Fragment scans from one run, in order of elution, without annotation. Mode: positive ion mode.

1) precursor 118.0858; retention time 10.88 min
#	m/z (Th)	Rel. Int. [%]
1	113.022	7
2	118.085	100

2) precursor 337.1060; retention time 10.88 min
#	m/z (Th)	Rel. Int. [%]
1	95.086	11
2	99.988	8
3	107.046	18
4	138.060	9
5	162.907	8
6	166.965	9
7	169.042	10
8	187.150	9
9	190.060	11
10	195.051	17
11	208.247	5
12	213.047	14
13	220.874	5
14	229.091	5
15	258.862	9
16	265.132	8
17	274.830	10
18	308.867	9
19	310.855	10
20	311.867	7
21	312.872	6
22	313.876	13
23	315.844	5
24	317.103	10
25	325.364	13
26	331.848	5
27	335.067	8
28	337.105	100

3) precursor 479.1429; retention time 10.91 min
#	m/z (Th)	Rel. Int. [%]
1	107.965	9
2	158.961	9
3	169.124	9
4	195.055	9
5	229.065	7
6	243.052	7
7	250.999	9
8	251.068	100
9	252.069	19
10	269.082	12
11	270.097	13
12	292.089	14
13	298.873	12
14	338.957	7
15	340.959	6
16	362.825	5
17	384.346	11
18	387.262	9
19	400.834	8
20	410.900	9
21	411.281	11
22	413.334	6
23	415.795	10
24	417.084	10
25	428.195	6
26	433.836	13
27	446.760	12
28	476.307	9

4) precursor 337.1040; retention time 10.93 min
#	m/z (Th)	Rel. Int. [%]
1	149.138	5
2	181.024	13
3	184.054	12
4	220.056	7
5	221.039	6
6	229.087	6
7	234.855	6
8	268.829	7
9	285.012	6
10	290.879	9
11	298.851	6
12	302.318	10
13	308.290	6
14	311.892	9
15	312.390	9
16	335.263	8
17	337.106	100

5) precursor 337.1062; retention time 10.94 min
#	m/z (Th)	Rel. Int. [%]
1	81.068	14
2	125.151	6
3	162.905	11
4	168.056	12
5	175.044	8
6	203.211	8
7	206.979	13
8	220.073	9
9	221.084	9
10	226.930	14
11	232.014	16
12	232.122	12
13	243.069	8
14	260.200	7
15	283.695	16
16	292.816	8
17	308.877	8
18	310.072	12
19	310.902	8
20	311.862	8
21	313.858	8
22	319.286	8
23	329.863	14
24	330.839	11
25	332.819	7
26	335.034	6
27	335.220	13
28	337.106	100

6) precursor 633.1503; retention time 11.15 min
#	m/z (Th)	Rel. Int. [%]
1	93.058	2
2	133.972	1
3	169.041	1
4	171.989	2
5	209.027	1
6	223.060	2
7	224.058	2
8	225.019	1
9	225.051	2
10	227.032	1
11	281.045	1
12	287.007	1
13	299.091	1
14	302.074	2
15	309.953	1
16	360.018	1
17	367.035	1
18	372.099	4
19	373.031	2
20	373.091	8
21	375.093	2
22	398.325	1
23	447.126	2
24	449.182	1
25	458.049	1
26	509.362	1
27	561.741	1
28	633.152	100

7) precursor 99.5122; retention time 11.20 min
#	m/z (Th)	Rel. Int. [%]
1	88.006	60
2	97.010	100

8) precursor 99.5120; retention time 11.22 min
#	m/z (Th)	Rel. Int. [%]
1	88.004	11
2	97.010	100
3	98.009	9

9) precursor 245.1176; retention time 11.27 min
#	m/z (Th)	Rel. Int. [%]
1	131.048	11
2	134.064	3
3	154.077	4
4	162.907	3
5	175.075	4
6	184.882	3
7	187.041	7
8	189.009	3
9	189.053	25
10	189.113	4
11	195.032	4
12	197.991	3
13	199.077	3
14	200.043	5
15	203.132	3
16	203.971	3
17	210.933	5
18	211.076	3
19	214.057	3
20	219.081	6
21	220.950	4
22	221.146	4
23	229.083	4
24	231.862	3
25	238.877	3
26	242.093	2
27	243.098	3
28	245.119	100

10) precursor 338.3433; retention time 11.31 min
#	m/z (Th)	Rel. Int. [%]
1	83.084	6
2	97.099	3
3	98.098	6
4	111.076	5
5	112.122	6
6	121.079	5
7	121.100	13
8	125.097	4
9	135.114	6
10	148.902	9
11	153.124	4
12	163.146	7
13	170.152	5
14	174.089	5
15	209.190	5
16	212.196	5
17	219.178	5
18	251.924	5
19	254.248	4
20	275.934	3
21	294.007	5
22	303.311	7
23	305.090	4
24	308.858	6
25	321.314	17
26	326.799	7
27	326.915	3
28	338.345	100

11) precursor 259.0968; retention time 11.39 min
#	m/z (Th)	Rel. Int. [%]
1	116.973	3
2	127.052	2
3	153.069	2
4	160.058	2
5	161.059	3
6	185.099	3
7	189.056	5
8	199.074	4
9	200.045	2
10	202.024	6
11	203.040	2
12	205.050	16
13	209.905	2
14	210.885	3
15	217.049	16
16	219.063	2
17	223.899	3
18	227.072	6
19	228.988	2
20	229.052	15
21	231.062	4
22	231.099	2
23	235.900	2
24	241.089	3
25	243.068	11
26	244.071	7
27	252.948	4
28	259.098	100

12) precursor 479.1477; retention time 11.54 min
#	m/z (Th)	Rel. Int. [%]
1	107.930	10
2	231.094	8
3	238.895	8
4	243.244	9
5	246.079	12
6	250.174	13
7	251.029	19
8	251.070	100
9	252.071	11
10	269.076	24
11	270.090	6
12	271.087	11
13	292.095	8
14	293.089	7
15	328.061	10
16	345.253	10
17	353.321	9
18	358.141	6
19	365.909	10
20	410.910	8
21	430.801	6
22	433.757	8
23	433.793	7
24	434.937	7
25	438.658	6
26	442.023	6
27	455.729	6
28	456.990	7

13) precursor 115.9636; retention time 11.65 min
#	m/z (Th)	Rel. Int. [%]
1	74.938	48
2	115.963	100

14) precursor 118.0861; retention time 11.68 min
#	m/z (Th)	Rel. Int. [%]
1	76.934	11
2	118.086	100

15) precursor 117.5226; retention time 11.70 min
#	m/z (Th)	Rel. Int. [%]
1	94.940	100

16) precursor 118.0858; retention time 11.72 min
#	m/z (Th)	Rel. Int. [%]
1	76.933	4
2	104.940	3
3	118.087	100

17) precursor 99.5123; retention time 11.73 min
#	m/z (Th)	Rel. Int. [%]
1	88.004	32
2	96.009	30
3	97.010	55
4	98.006	100

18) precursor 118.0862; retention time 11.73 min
#	m/z (Th)	Rel. Int. [%]
1	94.942	3
2	118.086	100

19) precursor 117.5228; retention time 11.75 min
#	m/z (Th)	Rel. Int. [%]
1	75.026	100
2	76.931	68
3	94.938	45
4	103.960	50
5	115.963	39

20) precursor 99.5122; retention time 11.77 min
#	m/z (Th)	Rel. Int. [%]
1	88.996	52
2	97.009	100
3	98.007	51

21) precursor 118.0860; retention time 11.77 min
#	m/z (Th)	Rel. Int. [%]
1	76.932	2
2	118.085	100

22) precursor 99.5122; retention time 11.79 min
#	m/z (Th)	Rel. Int. [%]
1	88.007	23
2	89.446	13
3	97.010	100
4	99.508	66

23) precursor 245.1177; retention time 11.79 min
#	m/z (Th)	Rel. Int. [%]
1	115.056	6
2	131.053	6
3	164.118	3
4	184.051	4
5	185.056	3
6	187.074	4
7	188.055	4
8	189.057	22
9	190.051	5
10	209.157	7
11	210.074	13
12	211.878	5
13	212.884	6
14	219.089	6
15	229.080	6
16	230.087	4
17	240.876	5
18	245.119	100

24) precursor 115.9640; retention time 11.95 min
#	m/z (Th)	Rel. Int. [%]
1	74.935	10
2	115.963	100

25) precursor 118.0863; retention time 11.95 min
#	m/z (Th)	Rel. Int. [%]
1	94.938	4
2	118.086	100

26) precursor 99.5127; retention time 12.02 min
#	m/z (Th)	Rel. Int. [%]
1	78.999	8
2	97.010	100
3	99.514	45

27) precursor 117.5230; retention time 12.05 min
#	m/z (Th)	Rel. Int. [%]
1	95.015	88
2	115.529	100

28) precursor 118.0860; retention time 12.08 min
#	m/z (Th)	Rel. Int. [%]
1	76.933	4
2	118.085	100

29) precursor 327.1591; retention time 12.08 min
#	m/z (Th)	Rel. Int. [%]
1	116.971	23
2	119.087	35
3	147.048	23
4	175.044	23
5	197.096	26
6	219.895	25
7	230.880	39
8	233.901	76
9	235.908	31
10	239.071	35
11	243.886	50
12	246.902	26
13	251.910	29
14	255.051	29
15	257.896	23
16	259.101	50
17	261.899	100
18	263.891	27
19	271.093	48
20	279.905	100
21	281.081	27
22	281.908	30
23	284.922	32
24	284.950	23
25	285.110	93
26	296.169	25
27	302.931	41
28	306.880	23

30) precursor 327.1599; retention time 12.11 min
#	m/z (Th)	Rel. Int. [%]
1	158.964	10
2	185.063	15
3	203.034	10
4	212.083	13
5	220.870	13
6	229.050	19
7	233.905	31
8	235.896	19
9	238.878	26
10	239.070	12
11	243.891	12
12	246.895	11
13	251.909	23
14	255.072	21
15	261.897	50
16	263.888	16
17	267.110	18
18	279.902	50
19	280.895	23
20	284.908	26
21	285.121	25
22	286.031	13
23	286.304	12
24	286.990	13
25	297.116	35
26	298.118	10
27	322.052	11
28	327.162	100

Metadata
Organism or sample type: Citrus sinensis
Acquired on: maXis 4G
Preparation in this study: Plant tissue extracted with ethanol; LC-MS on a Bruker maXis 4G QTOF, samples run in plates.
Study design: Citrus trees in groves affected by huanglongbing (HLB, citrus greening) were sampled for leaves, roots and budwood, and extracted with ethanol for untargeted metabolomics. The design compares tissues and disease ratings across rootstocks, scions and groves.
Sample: strain: Parson Brown; material: Roots; health: Survivor; genotype: rootstock: Sour Orange; hlb disease rating: 2
Data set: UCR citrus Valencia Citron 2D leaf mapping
